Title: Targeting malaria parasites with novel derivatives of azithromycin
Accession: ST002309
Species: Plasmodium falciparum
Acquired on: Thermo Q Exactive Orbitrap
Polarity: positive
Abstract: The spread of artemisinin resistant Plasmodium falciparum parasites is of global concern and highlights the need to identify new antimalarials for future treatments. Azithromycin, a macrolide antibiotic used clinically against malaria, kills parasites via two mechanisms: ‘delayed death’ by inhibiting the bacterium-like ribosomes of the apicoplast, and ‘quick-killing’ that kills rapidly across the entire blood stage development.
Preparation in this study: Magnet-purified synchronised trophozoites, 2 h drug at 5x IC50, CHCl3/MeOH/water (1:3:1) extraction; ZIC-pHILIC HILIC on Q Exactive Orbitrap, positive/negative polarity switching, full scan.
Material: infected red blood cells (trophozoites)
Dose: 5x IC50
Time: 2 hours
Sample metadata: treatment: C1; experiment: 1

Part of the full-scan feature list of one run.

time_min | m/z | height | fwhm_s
4.07 | 704.577 | 2.0e6 | 29
4.07 | 405.210 | 1.7e6 | 15
4.07 | 701.558 | 6.0e5 | 18
4.07 | 815.695 | 4.6e5 | 20
4.07 | 785.651 | 3.4e5 | 27
4.09 | 425.320 | 9.3e5 | 24
4.09 | 333.290 | 8.5e5 | 21
4.09 | 714.603 | 5.0e5 | 15
4.10 | 387.180 | 2.9e6 | 15
4.10 | 320.279 | 1.3e6 | 16
4.10 | 303.252 | 1.2e6 | 19
4.10 | 391.317 | 8.1e5 | 17
4.10 | 432.238 | 5.6e5 | 13
4.10 | 811.668 | 5.4e5 | 37
4.10 | 721.555 | 4.8e5 | 14
4.10 | 804.550 | 3.6e5 | 6
4.12 | 404.206 | 6.7e6 | 16
4.12 | 703.574 | 4.0e6 | 35
4.12 | 372.754 | 1.6e6 | 33
4.12 | 675.542 | 6.6e5 | 17
4.12 | 361.321 | 4.2e5 | 9
4.12 | 285.242 | 3.9e5 | 12
4.13 | 744.496 | 5.3e5 | 21
4.13 | 616.901 | 4.2e5 | 12
4.15 | 705.582 | 5.9e5 | 25
4.15 | 423.391 | 3.9e5 | 22
4.15 | 729.588 | 3.8e5 | 7
4.16 | 423.219 | 5.4e5 | 9
4.16 | 87.176 | 4.0e5 | 9
4.18 | 845.619 | 1.8e7 | 31
4.18 | 93.958 | 1.1e6 | 30
4.18 | 814.689 | 1.0e6 | 38
4.18 | 94.069 | 5.7e5 | 13
4.18 | 689.559 | 4.4e5 | 8
4.18 | 702.561 | 3.2e5 | 10
4.19 | 87.624 | 7.2e5 | 37
4.19 | 86.952 | 4.1e5 | 23
4.21 | 391.284 | 3.6e5 | 6
4.22 | 423.266 | 7.6e5 | 35
4.22 | 423.755 | 5.3e5 | 13
4.24 | 616.399 | 3.5e5 | 16
4.24 | 429.373 | 2.8e5 | 19
4.25 | 105.827 | 5.9e5 | 38
4.27 | 423.314 | 1.3e8 | 39
4.27 | 224.185 | 1.1e6 | 10
4.27 | 687.576 | 3.4e5 | 12
4.29 | 267.268 | 3.8e5 | 5
4.29 | 87.511 | 3.6e5 | 5
4.29 | 796.586 | 3.2e5 | 11
4.30 | 423.254 | 1.0e6 | 37
4.30 | 731.603 | 4.3e5 | 6
4.30 | 87.735 | 3.4e5 | 10
4.30 | 423.203 | 3.0e5 | 16
4.32 | 207.159 | 2.0e6 | 10
4.33 | 94.069 | 4.4e5 | 6
4.33 | 634.539 | 3.3e5 | 20
4.33 | 688.504 | 3.0e5 | 15
4.35 | 522.355 | 1.2e6 | 18
4.35 | 252.180 | 5.2e5 | 9
4.35 | 536.398 | 3.1e5 | 11
4.35 | 804.550 | 2.5e5 | 9
4.36 | 524.371 | 1.7e6 | 20
4.36 | 520.338 | 4.2e5 | 15
4.38 | 423.374 | 8.7e5 | 36
4.38 | 235.154 | 4.3e5 | 11
4.38 | 480.344 | 3.0e5 | 8
4.39 | 338.341 | 4.5e5 | 51
4.39 | 837.618 | 3.1e5 | 8
4.39 | 518.322 | 2.8e5 | 11
4.41 | 496.340 | 1.8e6 | 16
4.41 | 660.556 | 3.9e5 | 5
4.44 | 755.539 | 3.0e5 | 20
4.47 | 87.400 | 5.0e5 | 10
4.47 | 439.309 | 3.7e5 | 6
4.47 | 482.361 | 3.3e5 | 5
4.48 | 749.584 | 2.3e5 | 9
4.51 | 466.329 | 4.5e5 | 13
4.51 | 754.535 | 3.7e5 | 14
4.53 | 391.316 | 5.2e5 | 5
4.53 | 721.556 | 2.5e5 | 4
4.55 | 796.584 | 2.7e5 | 9
4.56 | 388.183 | 2.8e5 | 7
4.58 | 453.845 | 4.3e5 | 11
4.58 | 832.592 | 3.0e5 | 5
4.59 | 172.133 | 9.9e5 | 11
4.59 | 423.755 | 3.2e5 | 5
4.59 | 764.524 | 2.9e5 | 5
4.59 | 755.540 | 2.7e5 | 4
4.59 | 752.559 | 2.4e5 | 6
4.61 | 388.253 | 3.8e5 | 5
4.61 | 432.280 | 2.8e5 | 11
4.61 | 1112.840 | 2.4e5 | 14
4.64 | 340.259 | 1.7e7 | 11
4.64 | 696.537 | 1.1e6 | 7
4.64 | 351.250 | 4.7e5 | 5
4.64 | 701.493 | 4.1e5 | 5
4.64 | 87.400 | 3.9e5 | 4
4.65 | 679.511 | 6.4e6 | 9
4.65 | 417.309 | 6.9e5 | 6
4.65 | 413.287 | 4.2e5 | 5
